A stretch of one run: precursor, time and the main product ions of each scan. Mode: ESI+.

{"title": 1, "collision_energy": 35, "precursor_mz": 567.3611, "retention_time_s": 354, "peakList": [[89.0595,1.00],[103.0643,0.44],[133.0854,0.54],[137.9055,0.52],[138.1775,0.50],[178.2073,0.46],[181.1177,0.45],[198.1548,0.50],[214.8842,0.52],[316.0072,0.63],[331.8860,0.55],[455.1759,0.49],[513.3649,0.54],[564.9002,0.56]]}

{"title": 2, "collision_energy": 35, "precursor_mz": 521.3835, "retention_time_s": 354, "peakList": [[89.0595,1.00],[133.0856,0.70],[191.2207,0.57],[217.0182,0.47],[271.0969,0.47],[318.7489,0.51],[375.4080,0.48]]}

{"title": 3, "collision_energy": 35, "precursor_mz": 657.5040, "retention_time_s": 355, "peakList": [[89.0595,0.19],[133.0854,0.08],[217.8183,0.06],[226.0745,0.06],[459.7564,0.06],[514.6197,0.06],[657.5035,1.00]]}

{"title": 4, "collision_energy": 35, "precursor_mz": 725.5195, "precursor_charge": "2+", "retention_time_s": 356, "peakList": [[133.0856,1.00],[134.0888,0.21],[143.0869,0.10],[173.4554,0.53],[173.4649,0.88],[175.0963,0.13],[177.1118,0.65],[178.1153,0.17],[182.4601,0.11],[184.0731,0.30],[207.6383,0.11],[221.1383,0.23],[221.6396,0.12],[222.0962,0.10],[238.7984,0.10],[299.4305,0.12],[299.7438,0.13],[341.3414,0.22],[472.1397,0.13],[552.4820,0.12],[718.0122,0.19],[718.5078,0.21],[1006.6230,0.16],[1119.4048,0.15],[1214.8811,0.16],[1252.7472,0.14],[1258.9121,0.13],[1341.1245,0.14]]}

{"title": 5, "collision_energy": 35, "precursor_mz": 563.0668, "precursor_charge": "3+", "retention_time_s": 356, "peakList": [[145.4747,0.09],[146.0931,0.06],[154.1083,0.08],[162.8571,0.07],[173.4601,1.00],[177.1115,0.27],[186.3298,0.09],[221.1376,0.11],[299.3557,0.08],[387.8608,0.09],[404.3741,0.08],[683.8720,0.09],[1032.6863,0.09],[1081.7936,0.11],[1315.0035,0.10],[1474.8530,0.11]]}

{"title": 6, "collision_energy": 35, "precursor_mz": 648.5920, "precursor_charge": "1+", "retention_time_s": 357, "peakList": [[91.2387,0.05],[111.7685,0.05],[121.3143,0.06],[122.4674,0.06],[173.4550,0.18],[173.4643,0.50],[223.5029,0.06],[544.0839,0.07],[630.5813,0.06],[648.5911,1.00]]}

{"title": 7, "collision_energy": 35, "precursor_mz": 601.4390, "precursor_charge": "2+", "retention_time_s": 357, "peakList": [[113.1525,0.05],[117.0801,0.07],[133.0855,0.39],[135.8491,0.09],[150.1939,0.07],[152.8308,0.07],[156.5792,0.07],[158.9148,0.08],[173.0972,0.08],[173.4576,1.00],[173.4671,0.35],[177.1115,0.24],[201.5551,0.09],[208.8616,0.07],[221.1383,0.13],[369.6554,0.09],[416.2574,0.12],[417.2597,0.15],[478.3760,0.09],[488.9144,0.09],[542.3963,0.10],[585.4440,0.12],[1080.4883,0.11]]}

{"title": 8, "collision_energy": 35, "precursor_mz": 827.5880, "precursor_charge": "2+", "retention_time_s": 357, "peakList": [[158.5756,0.09],[159.0777,0.10],[161.1943,0.11],[173.4549,0.25],[173.4642,0.72],[184.0730,1.00],[244.8956,0.11],[310.9400,0.11],[318.7259,0.12],[321.9503,0.13],[500.3046,0.10],[536.0037,0.11],[569.9274,0.10],[642.4449,0.12],[763.7430,0.10],[880.7626,0.12],[1060.7136,0.12],[1241.0048,0.12]]}

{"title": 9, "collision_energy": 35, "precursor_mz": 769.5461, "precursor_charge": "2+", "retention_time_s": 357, "peakList": [[133.0858,0.69],[139.2072,0.06],[161.1174,0.06],[173.4602,1.00],[177.1120,0.26],[202.6485,0.07],[207.6384,0.07],[211.0793,0.06],[221.1382,0.18],[263.6178,0.07],[311.0484,0.07],[341.3418,0.13],[385.3674,0.10],[411.2135,0.07],[584.4202,0.08],[725.5179,0.08],[761.5305,0.13],[769.5435,0.13],[1005.6201,0.09],[1116.9147,0.08],[1135.6406,0.08],[1344.9465,0.10]]}

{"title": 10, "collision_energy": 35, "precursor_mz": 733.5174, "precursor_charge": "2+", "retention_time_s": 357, "peakList": [[126.5063,0.08],[129.6809,0.07],[133.0855,0.71],[134.0890,0.12],[134.6540,0.08],[146.2278,0.08],[151.6552,0.09],[165.7303,0.09],[173.4604,1.00],[177.1114,0.12],[180.6519,0.10],[183.4818,0.10],[313.3107,0.10],[330.1982,0.11],[345.1104,0.11],[357.3122,0.12],[357.3362,0.15],[364.8253,0.10],[402.8111,0.11],[991.1439,0.13],[1239.4520,0.11],[1426.9409,0.14]]}

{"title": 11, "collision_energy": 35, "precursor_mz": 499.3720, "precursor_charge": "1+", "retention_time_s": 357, "peakList": [[89.0595,1.00],[133.0855,0.51],[164.9204,0.45],[197.2027,0.45],[294.8772,0.78],[362.8667,0.56],[430.3808,0.51],[455.0842,0.56],[485.9391,0.53]]}

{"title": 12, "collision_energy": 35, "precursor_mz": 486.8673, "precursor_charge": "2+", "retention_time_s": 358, "peakList": [[103.0632,0.13],[111.9705,0.12],[121.4649,0.18],[123.8869,0.14],[147.3352,0.16],[147.3437,0.25],[147.3543,0.35],[147.3637,0.54],[147.3730,0.20],[147.3822,0.22],[173.4570,1.00],[173.4665,0.51],[185.4068,0.19],[186.8357,0.17],[208.2620,0.18],[220.9342,0.45],[282.9050,0.32],[288.9203,0.26],[333.1597,0.19],[345.4685,0.21],[350.8925,0.92],[395.3145,0.28],[418.8802,0.40],[603.1931,0.20],[684.5414,0.26],[736.1197,0.21],[867.7258,0.25],[929.0690,0.21]]}

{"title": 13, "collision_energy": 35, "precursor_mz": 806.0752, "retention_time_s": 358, "peakList": [[87.0438,0.33],[89.0594,1.00],[107.1153,0.27],[112.9633,0.28],[113.0408,0.27],[133.0854,0.79],[149.9874,0.35],[149.9944,0.38],[151.1052,0.37],[218.9444,0.37],[261.2539,0.52],[296.3263,0.40],[391.1742,0.45],[414.9868,0.50],[459.5500,0.47],[655.8095,0.51],[745.2635,0.50]]}

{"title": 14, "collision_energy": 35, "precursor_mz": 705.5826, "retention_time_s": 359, "peakList": [[86.0967,0.17],[89.0601,0.69],[90.0631,0.18],[124.0602,0.18],[177.1128,0.22],[184.0743,1.00],[185.0770,0.33],[186.0784,0.14],[352.0800,0.18],[642.5174,0.19]]}

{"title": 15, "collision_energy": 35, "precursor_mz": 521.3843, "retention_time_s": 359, "peakList": [[89.0595,1.00],[131.8792,0.74],[156.9015,0.67],[436.3769,0.71]]}

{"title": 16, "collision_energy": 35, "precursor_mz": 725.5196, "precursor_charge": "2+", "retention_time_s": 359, "peakList": [[133.0855,0.62],[153.0586,0.06],[161.1161,0.06],[168.4667,0.08],[173.4588,1.00],[177.1116,0.21],[189.2089,0.07],[211.6234,0.08],[218.3503,0.08],[221.1379,0.14],[238.3493,0.08],[331.4731,0.09],[440.3070,0.09],[498.4898,0.08],[572.8367,0.10],[741.5175,0.12],[1113.3601,0.09]]}

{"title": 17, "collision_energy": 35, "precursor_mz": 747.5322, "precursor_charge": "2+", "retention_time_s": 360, "peakList": [[133.0853,0.34],[173.4552,0.47],[173.4647,1.00],[176.4110,0.11],[259.7697,0.14],[267.0986,0.14],[296.4033,0.13],[301.4121,0.15],[339.5435,0.12],[440.9492,0.13],[542.3812,0.12],[650.7601,0.17],[731.5410,0.16],[1378.2566,0.14],[1475.2731,0.16]]}

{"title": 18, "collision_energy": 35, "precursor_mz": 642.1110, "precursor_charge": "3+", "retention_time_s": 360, "peakList": [[159.5097,0.05],[173.4594,1.00],[177.1119,0.09],[206.3055,0.07],[210.3775,0.07],[236.5501,0.08],[241.2157,0.23],[283.0162,0.07],[319.8693,0.07],[429.2335,0.10],[446.3510,0.07],[446.3856,0.07],[575.5520,0.07],[739.9182,0.08],[926.8724,0.08],[987.1617,0.08],[1111.9205,0.08],[1283.3712,0.09],[1454.9081,0.09]]}

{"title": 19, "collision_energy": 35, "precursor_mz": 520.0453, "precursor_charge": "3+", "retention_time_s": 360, "peakList": [[131.0701,0.13],[133.0856,0.60],[133.7685,0.11],[135.7703,0.09],[137.3563,0.10],[151.6396,0.11],[153.5050,0.12],[172.0952,0.10],[173.4581,1.00],[173.4672,0.24],[177.1118,0.28],[199.1255,0.13],[199.6443,0.10],[207.8602,0.10],[211.7147,0.09],[217.9388,0.13],[221.1381,0.12],[321.8542,0.11],[434.0143,0.14],[453.4840,0.11],[466.0127,0.13],[499.8039,0.12],[503.3061,0.43],[558.5187,0.12],[581.9096,0.16],[591.3572,0.14],[861.9072,0.11],[1079.7926,0.12]]}

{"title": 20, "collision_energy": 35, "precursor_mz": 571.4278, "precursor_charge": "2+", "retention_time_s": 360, "peakList": [[131.0699,0.13],[133.0855,1.00],[134.0125,0.11],[134.0891,0.23],[142.2492,0.12],[146.6445,0.12],[172.7312,0.15],[173.4559,0.86],[173.4657,0.84],[177.1118,0.29],[191.5871,0.13],[205.7985,0.15],[221.1377,0.19],[364.4211,0.14],[368.8186,0.14],[371.2290,0.22],[373.2339,0.28],[375.8805,0.14],[483.7702,0.17],[522.6985,0.15],[555.4365,0.39],[573.3637,0.36],[573.4278,0.18],[605.6705,0.15],[609.3911,0.17],[611.2383,0.16],[708.0550,0.14],[865.5170,0.17]]}

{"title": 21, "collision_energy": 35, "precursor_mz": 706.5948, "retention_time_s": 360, "peakList": [[253.8024,1.00],[362.4411,0.98],[642.0993,0.92]]}

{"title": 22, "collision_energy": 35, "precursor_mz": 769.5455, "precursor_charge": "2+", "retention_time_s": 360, "peakList": [[131.9408,0.11],[132.8969,0.10],[133.0855,0.87],[148.9733,0.10],[170.1177,0.11],[173.4551,0.36],[173.4645,1.00],[177.1118,0.47],[177.8330,0.12],[181.9063,0.11],[181.9157,0.10],[190.5876,0.10],[199.1251,0.17],[202.2032,0.12],[221.1380,0.32],[255.1472,0.11],[298.1778,0.11],[304.3525,0.13],[341.3409,0.20],[385.3682,0.15],[431.7202,0.14],[535.4510,0.13],[746.1051,0.13],[769.5444,0.36],[785.8548,0.14],[793.0363,0.16],[872.5439,0.13],[1046.6987,0.14]]}

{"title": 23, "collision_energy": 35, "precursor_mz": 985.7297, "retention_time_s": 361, "peakList": [[109.9290,0.10],[112.8708,0.12],[132.8724,0.13],[139.9265,0.13],[149.1268,0.14],[353.2319,0.22],[897.6376,0.49],[967.7153,0.23],[985.7255,1.00]]}

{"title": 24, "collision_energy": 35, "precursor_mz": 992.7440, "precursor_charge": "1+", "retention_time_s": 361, "peakList": [[118.1605,0.45],[129.0836,0.45],[133.0855,1.00],[135.0683,0.44],[167.1415,0.52],[218.2199,0.65],[255.7369,0.61],[299.3665,0.77],[475.1307,0.72],[645.5026,0.79]]}

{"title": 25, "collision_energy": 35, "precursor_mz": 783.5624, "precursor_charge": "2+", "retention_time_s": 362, "peakList": [[132.7813,0.11],[133.0855,0.21],[147.3054,0.10],[147.3429,0.15],[147.3526,0.21],[147.3619,0.38],[147.3724,0.20],[147.3816,0.16],[153.2926,0.13],[169.6799,0.13],[173.4591,1.00],[194.6690,0.13],[208.0956,0.12],[211.8882,0.14],[248.3387,0.14],[262.8942,0.15],[307.4582,0.17],[404.6674,0.14],[404.7021,0.15],[432.5919,0.17],[592.2263,0.15],[722.8681,0.14],[783.5734,0.19],[910.2079,0.16],[978.7114,0.16],[1065.2365,0.15],[1087.0298,0.16],[1469.1794,0.15]]}

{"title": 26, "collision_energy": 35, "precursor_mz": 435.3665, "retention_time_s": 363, "peakList": [[71.0303,0.89],[98.0656,0.86],[107.9382,0.90],[304.9588,0.91],[318.7724,0.89],[336.7303,1.00],[360.6707,0.91]]}

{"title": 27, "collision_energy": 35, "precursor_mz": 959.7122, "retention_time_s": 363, "peakList": [[98.8723,0.21],[105.0211,0.24],[115.1238,0.25],[117.1274,0.24],[136.9208,0.24],[153.0081,0.34],[185.8907,0.33],[322.8139,0.36],[351.7087,0.43],[354.2926,0.36],[373.7989,0.42],[438.1429,0.40],[548.4157,0.52],[600.6888,0.42],[612.1240,0.39],[908.4898,0.42],[959.7076,1.00]]}

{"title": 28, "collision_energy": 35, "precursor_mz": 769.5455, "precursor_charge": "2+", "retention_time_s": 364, "peakList": [[133.0855,1.00],[173.4564,0.32],[173.4660,0.25],[175.0960,0.08],[177.1117,0.41],[199.1248,0.17],[221.1380,0.21],[265.1650,0.07],[341.3407,0.16],[353.2174,0.11],[385.3676,0.13],[386.3700,0.08],[761.0303,0.08],[761.5361,0.10],[769.5441,0.27],[872.5369,0.06],[960.5967,0.07],[1004.6156,0.08],[1048.6417,0.10],[1081.7911,0.06],[1092.6647,0.09],[1168.8461,0.07],[1212.8770,0.08],[1213.8835,0.07],[1256.9025,0.07],[1257.8926,0.07],[1300.9315,0.10],[1301.9225,0.08]]}

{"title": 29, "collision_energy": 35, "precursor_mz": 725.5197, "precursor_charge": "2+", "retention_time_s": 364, "peakList": [[131.0699,0.10],[133.0855,1.00],[134.0889,0.08],[173.4572,0.45],[173.4669,0.18],[177.1117,0.41],[199.1247,0.16],[221.1378,0.26],[229.6516,0.07],[251.6643,0.08],[254.2231,0.06],[265.1643,0.09],[341.3409,0.13],[342.3452,0.06],[385.3682,0.11],[397.2419,0.08],[717.5063,0.15],[718.0110,0.15],[873.5467,0.07],[916.5687,0.06],[961.6008,0.12],[1005.6202,0.10],[1081.7974,0.10],[1169.8528,0.12],[1170.8507,0.08],[1213.8740,0.16],[1214.8745,0.08],[1257.9049,0.08]]}

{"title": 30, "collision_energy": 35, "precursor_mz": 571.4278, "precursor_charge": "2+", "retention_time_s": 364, "peakList": [[133.0855,1.00],[134.0889,0.14],[136.3704,0.09],[142.6770,0.09],[147.3383,0.17],[147.3578,0.37],[147.3682,0.20],[147.3781,0.14],[149.9076,0.09],[152.6195,0.09],[153.4296,0.09],[173.4551,0.25],[173.4644,0.58],[177.1119,0.46],[190.1282,0.11],[200.6039,0.11],[221.1375,0.11],[232.3003,0.11],[293.9878,0.12],[303.8379,0.10],[309.6088,0.11],[364.9706,0.10],[371.2275,0.13],[372.2307,0.23],[373.2342,0.22],[555.4354,0.41],[573.3632,0.31],[922.4072,0.13]]}

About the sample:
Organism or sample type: Homo sapiens
Mass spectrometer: Obitrap ID-X Tribrid
Study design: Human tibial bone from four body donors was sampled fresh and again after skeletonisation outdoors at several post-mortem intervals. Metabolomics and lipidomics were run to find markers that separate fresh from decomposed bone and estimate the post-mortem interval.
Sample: clinical group: deceased body donor; material: tibial bone; decomposition stage: Fresh; method: reversed-phase C18, positive ESI, lipidomics; time: 2-10 days (fresh, pre-placement)
Dataset: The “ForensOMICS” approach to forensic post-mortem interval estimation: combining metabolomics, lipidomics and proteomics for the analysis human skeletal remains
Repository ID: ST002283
